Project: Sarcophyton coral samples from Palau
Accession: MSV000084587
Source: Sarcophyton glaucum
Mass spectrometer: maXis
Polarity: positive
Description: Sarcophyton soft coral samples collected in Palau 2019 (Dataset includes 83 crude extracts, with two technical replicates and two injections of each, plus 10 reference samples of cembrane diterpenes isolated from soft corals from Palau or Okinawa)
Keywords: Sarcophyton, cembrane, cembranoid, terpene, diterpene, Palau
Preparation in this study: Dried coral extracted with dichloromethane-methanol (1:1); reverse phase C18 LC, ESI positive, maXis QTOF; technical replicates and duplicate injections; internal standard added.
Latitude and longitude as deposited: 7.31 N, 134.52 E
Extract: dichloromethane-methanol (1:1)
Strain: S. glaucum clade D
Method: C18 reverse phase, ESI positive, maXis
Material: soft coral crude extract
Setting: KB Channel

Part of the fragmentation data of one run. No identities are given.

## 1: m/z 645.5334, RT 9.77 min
#1 520.5059=1000
#2 502.4951=962
#3 264.2539=748
#4 503.4979=403
#5 521.5102=369
#6 280.2500=354
#7 500.4800=214
#8 518.4897=188
#9 265.2575=156
#10 262.2392=141
#11 643.4918=111
#12 501.4848=79
#13 281.2531=76
#14 519.4941=66
#15 504.5003=62
#16 642.4758=55
#17 522.5135=53
#18 121.0731=49
#19 126.0046=42
#20 256.2469=41
#21 627.5228=40
#22 95.0543=35

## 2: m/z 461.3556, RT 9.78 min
#1 461.3552=1000
#2 338.3279=189
#3 128.0793=134
#4 458.3693=121
#5 165.0690=119
#6 459.3468=88
#7 223.0482=62
#8 265.1254=61
#9 119.0558=60
#10 168.0473=58
#11 443.4197=58
#12 205.1433=55
#13 331.2601=55
#14 163.0877=54
#15 339.3366=54
#16 405.2253=52
#17 371.2873=52
#18 123.0594=49

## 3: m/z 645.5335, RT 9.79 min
#1 520.5057=1000
#2 502.4944=990
#3 264.2544=873
#4 503.4985=409
#5 521.5092=400
#6 280.2505=378
#7 500.4804=174
#8 265.2577=173
#9 262.2390=153
#10 518.4905=152
#11 643.4907=101
#12 522.5125=94
#13 281.2535=86
#14 501.4831=69
#15 519.4955=66
#16 642.4773=62
#17 504.5029=62
#18 95.0539=55
#19 627.5204=50
#20 121.0731=47
#21 135.0906=45
#22 126.0050=44

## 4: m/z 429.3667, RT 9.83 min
#1 165.0679=1000
#2 163.0891=187
#3 191.0863=183
#4 429.3663=168
#5 177.0697=166
#6 205.1030=160
#7 149.0717=119
#8 166.0722=114
#9 219.1211=83
#10 233.1369=61
#11 167.0470=60
#12 187.0899=46
#13 247.1528=44
#14 175.0902=42
#15 151.0510=40
#16 137.0699=39
#17 135.0538=39
#18 173.1109=36
#19 201.1073=32
#20 204.0948=32
#21 289.2050=31
#22 317.2362=28

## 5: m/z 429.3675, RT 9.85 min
#1 165.0682=1000
#2 163.0886=212
#3 205.1035=191
#4 191.0865=188
#5 177.0691=184
#6 429.3674=138
#7 149.0712=114
#8 166.0724=111
#9 219.1195=90
#10 175.0896=67
#11 137.0702=63
#12 233.1366=52
#13 201.1087=47
#14 135.0544=40
#15 167.0476=39
#16 187.0901=39
#17 203.0888=35
#18 215.1248=33
#19 121.0732=32
#20 159.0935=30
#21 303.2198=30
#22 247.1535=29

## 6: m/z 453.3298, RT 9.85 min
#1 187.0160=1000
#2 453.3263=136
#3 188.0191=107
#4 205.0275=24

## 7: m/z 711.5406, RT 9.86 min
#1 711.5392=1000
#2 184.0522=155
#3 586.5195=114
#4 709.5057=77
#5 482.3228=66
#6 358.2989=53
#7 332.2861=53
#8 708.5198=52
#9 708.5837=41
#10 587.5155=30
#11 623.4246=20
#12 279.0708=20
#13 168.0452=20
#14 585.5214=19
#15 428.3680=18
#16 359.3054=17
#17 393.2853=17
#18 649.4784=17
#19 333.2919=17
#20 709.1659=15
#21 483.3259=15
#22 635.4888=14

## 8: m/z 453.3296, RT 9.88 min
#1 187.0161=1000
#2 188.0204=191
#3 184.1103=91
#4 193.0594=86
#5 293.1684=74
#6 226.1991=73
#7 450.2950=67
#8 123.0138=57
#9 159.0964=57
#10 235.1147=54
#11 411.3618=54
#12 184.8844=53
#13 267.1110=53
#14 323.1104=51

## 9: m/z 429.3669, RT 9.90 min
#1 165.0681=1000
#2 163.0877=204
#3 205.1034=163
#4 177.0690=161
#5 191.0861=151
#6 429.3657=140
#7 149.0721=115
#8 166.0716=78
#9 219.1199=78
#10 175.0892=71
#11 137.0701=58
#12 178.0732=42
#13 159.0930=40
#14 427.2996=39
#15 201.1076=36
#16 189.1050=35
#17 233.1364=33
#18 303.2190=31
#19 179.0869=31
#20 261.1687=31
#21 173.1105=28
#22 275.1837=28

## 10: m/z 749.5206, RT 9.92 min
#1 749.5219=1000
#2 497.3050=149
#3 325.2036=128
#4 581.4517=104
#5 493.2736=74
#6 582.4561=49
#7 746.5918=48
#8 498.3083=40
#9 747.5614=30
#10 326.2049=24
#11 688.5131=22
#12 184.0520=21
#13 313.2624=21
#14 494.2782=18
#15 625.5195=11
#16 104.0782=10
#17 196.0735=10
#18 309.2278=9
#19 107.0576=9
#20 583.4615=9
#21 475.3244=9
#22 239.2209=9

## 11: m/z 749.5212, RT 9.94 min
#1 749.5202=1000
#2 497.3058=147
#3 493.2747=58
#4 498.3090=46
#5 494.2794=20
#6 746.5854=20
#7 325.2032=19
#8 313.2618=17
#9 581.4534=16
#10 747.5763=14
#11 184.0532=10
#12 495.2801=9
#13 688.5216=9
#14 499.3108=9
#15 239.2210=8
#16 475.3254=8
#17 582.4526=6
#18 326.2061=6
#19 309.2337=6
#20 314.2661=5

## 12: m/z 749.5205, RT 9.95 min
#1 749.5202=1000
#2 497.3056=159
#3 493.2732=73
#4 498.3090=43
#5 313.2635=21
#6 494.2753=20
#7 239.2196=10
#8 499.3108=10
#9 747.5574=9
#10 746.5621=9
#11 475.3231=8
#12 314.2663=7
#13 184.0537=5

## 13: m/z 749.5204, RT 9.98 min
#1 749.5201=1000
#2 497.3058=190
#3 493.2737=79
#4 498.3096=53
#5 313.2618=24
#6 494.2777=19
#7 239.2207=13
#8 746.5605=11
#9 747.5592=10
#10 499.3131=9
#11 309.2308=8
#12 475.3202=7
#13 91.0070=6
#14 314.2660=6
#15 203.0331=5
#16 747.5100=5
#17 184.0522=5

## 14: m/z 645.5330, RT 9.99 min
#1 520.5057=1000
#2 502.4951=914
#3 264.2547=784
#4 521.5096=384
#5 503.4980=370
#6 280.2498=329
#7 642.4796=217
#8 643.4844=150
#9 265.2573=148
#10 518.4901=127
#11 500.4776=111
#12 535.3254=88
#13 281.2534=72
#14 504.4985=60
#15 522.5137=55
#16 627.5265=52
#17 262.2377=50
#18 343.2155=46
#19 501.4836=45
#20 256.2475=42
#21 121.0738=41
#22 519.4918=37

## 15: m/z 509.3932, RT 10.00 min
#1 509.3925=1000
#2 256.2450=65
#3 283.2520=64
#4 95.0524=51
#5 341.1992=30
#6 507.3855=28
#7 209.0586=26
#8 123.0527=24
#9 99.0488=22
#10 109.0715=22
#11 274.2668=21
#12 506.3317=20
#13 507.3165=19
#14 81.0349=19
#15 123.0941=18
#16 135.0560=18
#17 171.0909=18
#18 131.0596=17
#19 507.2464=17
#20 149.1089=17
#21 277.1354=17
#22 251.1857=16

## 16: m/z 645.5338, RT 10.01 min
#1 520.5056=1000
#2 502.4956=995
#3 264.2543=856
#4 642.4784=463
#5 503.4988=413
#6 521.5099=378
#7 280.2500=347
#8 643.4830=251
#9 535.3224=247
#10 265.2573=230
#11 518.4898=110
#12 500.4771=100
#13 582.4616=86
#14 522.5142=74
#15 262.2379=73
#16 281.2534=67
#17 536.3245=67
#18 423.1934=57
#19 627.5212=57
#20 256.2507=51
#21 504.5017=50
#22 135.0920=48

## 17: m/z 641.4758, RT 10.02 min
#1 641.4761=1000
#2 502.4955=299
#3 520.5063=253
#4 264.2540=213
#5 639.4605=181
#6 581.4545=155
#7 280.2501=84
#8 582.4584=70
#9 503.5016=61
#10 518.4903=54
#11 500.4788=47
#12 385.2263=46
#13 262.2398=46
#14 521.5084=40
#15 383.2121=35
#16 638.5341=30
#17 265.2574=26
#18 121.0735=25
#19 583.4635=24
#20 639.5362=23
#21 579.4393=22
#22 323.1883=20

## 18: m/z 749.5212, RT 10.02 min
#1 749.5204=1000
#2 746.5564=206
#3 747.5064=188
#4 497.3064=153
#5 493.2736=75
#6 498.3120=64
#7 323.2848=47
#8 612.4997=45
#9 184.0521=44
#10 251.0755=44
#11 581.4472=39
#12 579.4367=39
#13 474.1833=37
#14 313.2613=34
#15 325.2046=31
#16 625.5199=27
#17 104.0781=26
#18 361.2615=26
#19 494.2769=24
#20 689.4980=24
#21 132.0759=19
#22 499.3099=18

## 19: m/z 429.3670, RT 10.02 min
#1 165.0679=1000
#2 177.0688=215
#3 191.0871=211
#4 205.1033=186
#5 429.3644=156
#6 166.0718=151
#7 149.0714=128
#8 163.0885=123
#9 175.0931=108
#10 427.2048=90
#11 427.2973=61
#12 163.0515=59
#13 373.3071=53
#14 179.0858=51
#15 189.1066=51
#16 201.1071=50
#17 234.1390=47
#18 203.0865=45
#19 135.0576=44
#20 204.0972=43
#21 367.1803=42
#22 247.1544=42

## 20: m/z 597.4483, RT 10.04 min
#1 595.4330=1000
#2 597.4471=575
#3 341.1992=214
#4 579.4374=71
#5 343.2130=65
#6 342.2033=44
#7 594.4530=31
#8 339.1825=25
#9 594.5396=24
#10 580.4428=23
#11 323.1840=19
#12 473.3911=18
#13 553.4579=16
#14 159.0936=14
#15 345.2334=14
#16 595.5493=13

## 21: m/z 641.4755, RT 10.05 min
#1 641.4749=1000
#2 520.5065=717
#3 502.4952=664
#4 639.4592=557
#5 264.2538=439
#6 638.5334=174
#7 280.2495=174
#8 385.2272=150
#9 500.4794=142
#10 581.4529=136
#11 518.4938=113
#12 503.5013=109
#13 639.5318=108
#14 383.2157=102
#15 253.0538=94
#16 579.4343=92
#17 325.2018=81
#18 521.5114=72
#19 582.4563=63
#20 262.2377=62
#21 583.4665=59
#22 387.2392=52

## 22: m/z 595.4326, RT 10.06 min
#1 595.4322=1000
#2 592.4054=16
#3 341.1981=15
#4 339.1841=12
#5 592.4764=12
#6 593.4463=9
#7 593.4140=8

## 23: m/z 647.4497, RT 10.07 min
#1 647.4492=1000
#2 502.4957=954
#3 520.5057=936
#4 264.2542=899
#5 521.5111=352
#6 280.2498=325
#7 503.4986=299
#8 535.3195=234
#9 325.2027=227
#10 581.4518=183
#11 213.0578=160
#12 265.2578=158
#13 645.5003=119
#14 589.4415=107
#15 504.5017=80
#16 536.3243=78
#17 644.4802=66
#18 522.5120=66
#19 107.0561=65
#20 627.5239=59
#21 281.2538=57
#22 582.4561=55

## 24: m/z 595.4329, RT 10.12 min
#1 595.4328=1000
#2 592.4756=24
#3 339.1841=24
#4 337.1668=15
#5 593.4358=11
#6 593.4713=10
#7 341.2005=7
#8 343.2120=6
#9 283.1574=6

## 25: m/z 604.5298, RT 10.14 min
#1 267.1965=1000
#2 147.0920=834
#3 285.2081=726
#4 159.0932=519
#5 347.2117=408
#6 161.1092=362
#7 211.1300=350
#8 173.1105=349
#9 107.0557=340
#10 133.0750=331
#11 119.0573=319
#12 197.1136=317
#13 145.0768=315
#14 227.1620=304
#15 171.0949=278
#16 185.1111=275
#17 121.0735=271
#18 268.1986=225
#19 303.2193=222
#20 601.4784=208
#21 286.2115=205
#22 225.1462=201

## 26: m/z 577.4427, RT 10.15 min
#1 577.4426=1000
#2 325.2036=254
#3 295.1756=95
#4 107.0558=35
#5 535.3950=21
#6 159.0930=18
#7 267.1964=16
#8 575.4125=15
#9 296.1784=15
#10 147.0918=14
#11 237.1300=14
#12 326.2062=13
#13 133.0746=12
#14 173.1110=11
#15 285.2078=11
#16 145.0767=10
#17 135.0908=10
#18 211.1300=9
#19 119.0579=9
#20 225.1465=9
#21 121.0730=9
#22 227.1621=9

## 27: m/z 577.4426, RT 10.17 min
#1 577.4426=1000
#2 325.2028=366
#3 295.1760=129
#4 575.4067=61
#5 159.0944=32
#6 107.0555=31
#7 326.2054=30
#8 535.3943=29
#9 296.1805=21
#10 147.0925=19
#11 575.4614=19
#12 145.0757=17
#13 133.0747=17
#14 165.0685=17
#15 237.1307=17
#16 121.0736=14
#17 267.1950=13
#18 157.0776=13
#19 173.1100=12
#20 211.1285=12
#21 105.0391=11
#22 323.1869=11

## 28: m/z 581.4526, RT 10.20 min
#1 579.4369=1000
#2 581.4514=557
#3 325.2027=383
#4 326.2059=92
#5 107.0555=53
#6 267.1962=49
#7 323.1878=32
#8 578.4426=31
#9 327.2145=28
#10 159.0934=28
#11 173.1096=27
#12 157.0769=23
#13 147.0922=22
#14 133.0747=22
#15 105.0395=20
#16 211.1295=20
#17 285.2089=20
#18 145.0762=20
#19 119.0585=17
#20 284.2232=16
#21 163.0873=16
#22 197.1120=15

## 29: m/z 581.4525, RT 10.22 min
#1 581.4526=1000
#2 579.4373=708
#3 325.2032=625
#4 326.2068=137
#5 327.2178=112
#6 107.0559=71
#7 578.4433=64
#8 323.1859=55
#9 225.0590=33
#10 267.1980=24
#11 159.0931=23
#12 173.1107=21
#13 147.0914=21
#14 171.0942=20
#15 119.0566=20
#16 133.0751=19
#17 285.2076=19
#18 145.0751=18
#19 148.0606=17
#20 211.1309=17
#21 324.1897=17
#22 121.0728=17

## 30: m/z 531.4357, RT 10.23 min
#1 531.4346=1000
#2 262.2387=646
#3 529.4191=447
#4 280.2511=83
#5 250.2373=39
#6 429.3267=37
#7 469.3586=33
#8 256.2482=32
#9 430.3357=24
#10 528.4047=24
#11 133.0736=18
#12 123.0891=17
#13 94.0336=17
#14 193.1724=15
#15 93.0368=15
#16 122.0701=15
#17 121.0757=14
#18 470.3636=14
#19 377.2953=13
#20 489.4425=13
#21 105.0403=13
#22 283.2612=13

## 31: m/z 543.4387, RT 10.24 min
#1 165.0681=1000
#2 205.1038=239
#3 203.0873=212
#4 287.1884=209
#5 231.1209=202
#6 149.0719=164
#7 191.0871=134
#8 177.0688=125
#9 217.1040=119
#10 189.0700=100
#11 166.0712=98
#12 269.1746=91
#13 259.1548=91
#14 189.1067=72
#15 163.0877=65
#16 175.0896=63
#17 203.1238=55
#18 135.0904=53
#19 288.1902=47
#20 219.1203=47
#21 187.0912=45
#22 137.0700=42

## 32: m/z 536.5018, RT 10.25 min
#1 262.2382=1000
#2 263.2417=220
#3 280.2501=179
#4 250.2376=81
#5 256.2475=40
#6 281.2535=38
#7 94.0338=32
#8 518.4925=25
#9 264.2467=21
#10 245.2107=19
#11 533.4500=14
#12 119.0587=13
#13 251.2404=13
#14 133.0750=13
#15 500.4784=13
#16 519.4945=11
#17 109.0715=11

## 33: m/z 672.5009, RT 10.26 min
#1 416.2531=1000
#2 672.5006=628
#3 352.2519=344
#4 417.2565=285
#5 608.5019=150
#6 353.2552=102
#7 609.5026=78
#8 418.2540=72
#9 218.1343=48
#10 354.2652=19
#11 219.1421=19
#12 150.0654=18
#13 610.5103=15
#14 670.5453=14
#15 284.1864=13
#16 419.2604=13
#17 669.5201=11
#18 669.5726=10

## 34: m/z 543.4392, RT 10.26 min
#1 165.0681=1000
#2 205.1025=222
#3 149.0715=204
#4 231.1217=192
#5 203.0871=180
#6 191.0856=164
#7 287.1880=164
#8 166.0717=102
#9 189.0700=97
#10 177.0692=94
#11 217.1046=79
#12 259.1542=78
#13 163.0892=72
#14 541.4248=70
#15 189.1060=65
#16 179.0862=64
#17 137.0717=63
#18 269.1770=61
#19 241.1797=54
#20 203.1238=53
#21 175.0907=53
#22 173.0729=47

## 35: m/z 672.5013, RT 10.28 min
#1 672.5004=1000
#2 416.2528=694
#3 352.2521=399
#4 608.5015=288
#5 417.2553=208
#6 609.5021=144
#7 353.2559=99
#8 218.1345=66
#9 418.2543=48
#10 354.2680=34
#11 610.5048=25
#12 150.0641=25
#13 669.5100=22
#14 670.5328=21
#15 219.1384=20
#16 284.1850=20
#17 401.2281=10
#18 136.0489=7

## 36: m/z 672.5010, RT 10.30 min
#1 672.5004=1000
#2 416.2527=720
#3 352.2518=485
#4 608.5015=289
#5 417.2565=206
#6 353.2558=126
#7 609.5052=121
#8 218.1336=71
#9 418.2531=52
#10 354.2648=41
#11 284.1844=35
#12 610.5024=28
#13 669.5110=21
#14 150.0659=20
#15 670.5045=20
#16 670.5518=16
#17 219.1378=14
#18 419.2580=12
#19 355.2668=10
#20 401.2358=9
#21 177.0679=8
#22 279.2178=8

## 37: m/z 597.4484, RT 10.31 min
#1 597.4464=1000
#2 595.4354=623
#3 579.4360=345
#4 339.1829=277
#5 341.1997=246
#6 594.5428=156
#7 580.4435=135
#8 343.2134=126
#9 309.2054=92
#10 325.2047=77
#11 581.4368=72
#12 342.2035=57
#13 531.4349=57
#14 213.1078=56
#15 199.1289=54
#16 529.4128=53
#17 267.1998=52
#18 149.0713=52
#19 119.0567=51
#20 145.0780=51
#21 569.4528=48
#22 131.0572=48

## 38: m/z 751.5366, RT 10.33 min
#1 751.5364=1000
#2 361.2649=491
#3 392.2859=163
#4 497.3046=152
#5 362.2678=119
#6 495.2888=69
#7 749.5536=64
#8 307.2882=62
#9 203.1607=58
#10 498.3064=47
#11 269.2128=36
#12 294.3030=36
#13 611.5367=36
#14 393.2875=30
#15 121.0725=28
#16 119.0568=22
#17 330.2709=22
#18 133.0750=22
#19 496.2873=20
#20 135.0909=19
#21 95.0547=18
#22 466.3241=17

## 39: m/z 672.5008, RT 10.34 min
#1 670.5023=1000
#2 672.5007=493
#3 416.2539=364
#4 558.3748=206
#5 352.2509=198
#6 608.4999=117
#7 417.2537=108
#8 629.3742=93
#9 669.5058=66
#10 446.2427=64
#11 559.3777=58
#12 609.5003=57
#13 630.3803=52
#14 353.2570=48
#15 447.2538=31
#16 418.2472=28
#17 334.1156=27
#18 610.5173=26
#19 611.4624=23
#20 354.2602=21
#21 609.4507=17
#22 147.0922=16

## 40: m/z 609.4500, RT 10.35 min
#1 609.4482=1000
#2 353.1990=188
#3 354.2029=49
#4 607.4626=11
#5 355.2099=10
#6 173.1102=6
#7 119.0579=6
#8 351.1844=6

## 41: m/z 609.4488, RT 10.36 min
#1 609.4489=1000
#2 353.2001=207
#3 354.2031=51
#4 355.2104=11
#5 133.0753=7
#6 607.4670=7

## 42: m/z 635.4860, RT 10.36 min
#1 635.4865=1000
#2 353.2205=75
#3 581.4565=27
#4 225.1467=25
#5 579.4382=25
#6 632.5196=22
#7 593.4398=20
#8 295.1766=18
#9 633.4592=17
#10 253.1812=17
#11 633.5115=15
#12 575.4244=15
#13 299.1878=14
#14 633.4273=14
#15 133.0750=11
#16 107.0557=11
#17 201.1441=10
#18 173.1122=10
#19 311.1733=10
#20 243.1566=9
#21 159.0938=9
#22 197.1113=9

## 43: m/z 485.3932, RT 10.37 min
#1 485.3912=1000
#2 235.1928=146
#3 483.3443=83
#4 181.0629=81
#5 151.0888=72
#6 173.0759=62
#7 311.1659=52
#8 113.0699=45
#9 175.1271=45
#10 483.2110=43
#11 295.1393=41

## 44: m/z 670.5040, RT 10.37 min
#1 670.5034=1000
#2 558.3748=223
#3 559.3793=80
#4 446.2457=73
#5 416.2538=44
#6 667.5051=37
#7 668.5331=31
#8 560.5007=26
#9 147.9894=23
#10 542.4870=18
#11 560.3779=18
#12 334.1157=17
#13 447.2535=16
#14 352.2520=13
#15 417.3048=13
#16 417.2543=13
#17 608.5021=12
#18 543.4960=8
#19 607.4767=8
#20 383.2111=8
#21 428.2351=7
#22 99.0116=7

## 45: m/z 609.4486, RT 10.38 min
#1 609.4486=1000
#2 353.1993=245
#3 354.2037=63
#4 355.2079=15
#5 607.4673=11
#6 549.4237=9
#7 133.0744=8
#8 147.0927=5

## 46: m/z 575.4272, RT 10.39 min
#1 575.4265=1000
#2 463.2978=234
#3 464.3017=74
#4 351.1688=32
#5 573.4492=23
#6 352.1700=11
#7 323.1873=9
#8 321.1714=8
#9 465.3042=7
#10 573.5172=7
#11 572.4824=7
#12 107.0573=6
#13 572.4408=6

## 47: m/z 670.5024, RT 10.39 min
#1 670.5031=1000
#2 558.3753=201
#3 446.2461=59
#4 559.3776=56
#5 667.5116=52
#6 147.9887=29
#7 417.3011=29
#8 668.5181=25
#9 416.2514=23
#10 542.4891=23
#11 560.4984=19
#12 447.2505=14
#13 560.3837=13
#14 334.1193=12
#15 608.4921=12
#16 543.4937=11
#17 428.2348=11
#18 561.5061=9
#19 417.2527=9
#20 383.2086=8
#21 352.2470=8
#22 129.9749=7

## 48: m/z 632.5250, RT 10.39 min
#1 629.4776=1000
#2 327.2173=708
#3 630.4812=600
#4 575.4277=249
#5 629.5478=249
#6 632.5226=179
#7 328.2221=152
#8 147.0907=144
#9 171.0966=112
#10 157.0771=107
#11 353.2231=104
#12 225.1481=99
#13 613.4439=90
#14 374.2596=84
#15 375.2134=84
#16 357.1990=81
#17 185.1096=81
#18 325.2049=79
#19 183.0909=78
#20 121.0750=76
#21 323.2852=73
#22 349.2654=70

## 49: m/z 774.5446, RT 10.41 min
#1 774.5453=1000
#2 731.5011=995
#3 163.9852=770
#4 732.5043=491
#5 120.9381=404
#6 633.5227=367
#7 634.5254=226
#8 772.5778=226
#9 463.2188=219
#10 307.2879=217
#11 733.5057=138
#12 145.9729=129
#13 611.5378=104
#14 445.2625=88
#15 464.2209=79
#16 651.5293=68
#17 612.5447=61
#18 771.5497=60
#19 414.2684=60
#20 104.0765=55
#21 771.6085=50
#22 176.9711=48

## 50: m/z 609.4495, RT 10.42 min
#1 609.4484=1000
#2 353.1991=253
#3 354.2022=96
#4 607.4694=54
#5 159.0929=44
#6 341.1983=33
#7 355.2176=32
#8 225.1454=30
#9 325.2025=29
#10 199.1286=24
#11 133.0750=23
#12 119.0590=18
#13 606.5165=18
#14 107.0553=17
#15 197.1124=15
#16 354.1667=15
#17 161.1102=15
#18 201.1433=15
#19 121.0738=14
#20 143.0622=14
#21 357.2277=14
#22 253.1787=13

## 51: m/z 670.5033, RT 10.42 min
#1 667.5070=1000
#2 670.5031=834
#3 668.5181=493
#4 417.3015=232
#5 558.3749=205
#6 542.4890=113
#7 560.4974=94
#8 147.9889=91
#9 446.2477=90
#10 352.2530=71
#11 383.2165=66
#12 607.4699=64
#13 563.3503=54
#14 385.2263=50
#15 559.3751=49
#16 267.0748=49
#17 609.4886=48
#18 411.2658=46
#19 381.3458=44
#20 543.4897=44
#21 99.0139=43
#22 608.4786=41

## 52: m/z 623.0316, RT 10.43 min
#1 623.0314=1000
#2 540.0024=805
#3 477.9850=273
#4 558.0146=230
#5 455.9822=201
#6 393.9632=159
#7 475.9901=153
#8 415.9649=113
#9 413.9714=100
#10 563.4416=99
#11 367.2141=96
#12 331.9432=92
#13 621.4473=84
#14 619.5260=79
#15 620.5228=79
#16 541.0049=78
#17 363.2796=74
#18 351.9513=71
#19 289.9306=69
#20 457.9786=62
#21 371.2103=55
#22 353.9463=48

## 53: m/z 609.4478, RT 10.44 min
#1 609.4469=1000
#2 353.2006=290
#3 325.2039=119
#4 607.4687=116
#5 354.2030=82
#6 267.1968=81
#7 341.1980=70
#8 133.0752=66
#9 225.1456=51
#10 353.1623=49
#11 145.0778=40
#12 211.1290=38
#13 159.0925=38
#14 326.2045=35
#15 157.0773=35
#16 355.2164=34
#17 107.0559=32
#18 185.1105=32
#19 171.0939=29
#20 135.0897=28
#21 357.2290=26
#22 121.0732=26

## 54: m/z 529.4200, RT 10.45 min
#1 529.4208=1000
#2 276.2529=41
#3 527.4030=12
#4 513.4267=12
#5 403.3116=12
#6 429.3315=10
#7 256.2459=10
#8 377.2914=9
#9 123.0135=7
#10 443.3473=7
#11 295.2739=6
#12 191.0860=5
#13 107.0550=5
#14 93.0374=5

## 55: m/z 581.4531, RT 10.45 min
#1 581.4534=1000
#2 325.2030=904
#3 579.4395=757
#4 578.4219=235
#5 326.2066=224
#6 327.2150=117
#7 323.1853=99
#8 474.3116=69
#9 267.1950=65
#10 147.0923=63
#11 107.0566=59
#12 145.0779=55
#13 133.0755=53
#14 173.1106=49
#15 327.1806=38
#16 579.3524=35
#17 119.0584=35
#18 157.0769=32
#19 297.1913=31
#20 159.0934=31
#21 530.3802=31
#22 135.0910=30

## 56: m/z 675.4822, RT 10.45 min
#1 675.4828=1000
#2 673.5468=720
#3 417.3018=283
#4 563.3539=182
#5 418.3034=92
#6 381.3463=64
#7 451.2281=63
#8 147.0915=57
#9 672.5168=56
#10 564.3595=48
#11 325.2022=43
#12 610.5245=41
#13 203.1640=30
#14 382.3438=29
#15 121.0725=29
#16 161.1115=27
#17 255.1950=27
#18 609.4922=26
#19 135.0912=26
#20 175.1250=25
#21 416.2469=24
#22 611.5215=24

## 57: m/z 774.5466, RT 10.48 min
#1 772.5771=1000
#2 731.5004=996
#3 774.5467=913
#4 163.9855=491
#5 732.5035=435
#6 633.5255=375
#7 307.2891=208
#8 120.9378=198
#9 634.5275=167
#10 463.2099=165
#11 145.9725=156
#12 771.5625=139
#13 663.4151=137
#14 132.0754=128
#15 104.0758=127
#16 733.5087=124
#17 612.5428=98
#18 383.3589=87
#19 135.0906=86
#20 611.5419=84
#21 145.0750=72
#22 203.1593=70

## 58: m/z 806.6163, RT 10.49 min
#1 806.6149=1000
#2 803.6264=35
#3 804.6207=11
#4 802.6234=10
#5 104.0762=8

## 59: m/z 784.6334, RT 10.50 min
#1 276.2550=1000
#2 586.5554=291
#3 277.2577=227
#4 328.3106=196
#5 604.5648=173
#6 259.2271=155
#7 587.5582=154
#8 424.3721=152
#9 766.6229=119
#10 294.2664=102
#11 588.5676=92
#12 605.5692=87
#13 767.6295=69
#14 260.2310=45
#15 394.3615=44
#16 329.3159=44
#17 425.3749=39
#18 574.5531=37
#19 406.3637=36
#20 589.5731=31
#21 247.2259=31
#22 147.0923=25

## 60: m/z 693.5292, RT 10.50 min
#1 693.5293=1000
#2 411.2662=42
#3 412.2675=8
#4 651.4857=8
#5 353.2205=5

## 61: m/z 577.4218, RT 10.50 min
#1 577.4220=1000
#2 321.1705=11
#3 575.4247=10
#4 325.2031=7

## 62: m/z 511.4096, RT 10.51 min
#1 511.4102=1000
#2 238.1635=135
#3 256.2492=92
#4 132.0532=55
#5 283.2490=51
#6 509.2561=44
#7 509.5736=42
#8 136.0118=36
#9 248.1482=36
#10 121.0708=33
#11 271.2593=31
#12 135.0922=30
#13 239.1677=30
#14 147.0945=27
#15 508.5673=24
#16 508.5990=22
#17 284.2478=22
#18 311.2866=21
#19 253.2116=20
#20 166.0687=19
#21 150.0626=18

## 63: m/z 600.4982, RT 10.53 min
#1 163.0518=1000
#2 177.0693=638
#3 281.1777=533
#4 253.1807=497
#5 598.4797=448
#6 343.2141=425
#7 299.1879=359
#8 147.0925=331
#9 597.4486=315
#10 600.4980=305
#11 159.0930=279
#12 197.1113=224
#13 597.4781=222
#14 179.1200=197
#15 119.0572=189
#16 271.1913=186
#17 539.4419=180
#18 225.1460=167
#19 133.0757=166
#20 344.2181=157
#21 161.1093=155
#22 183.0962=153
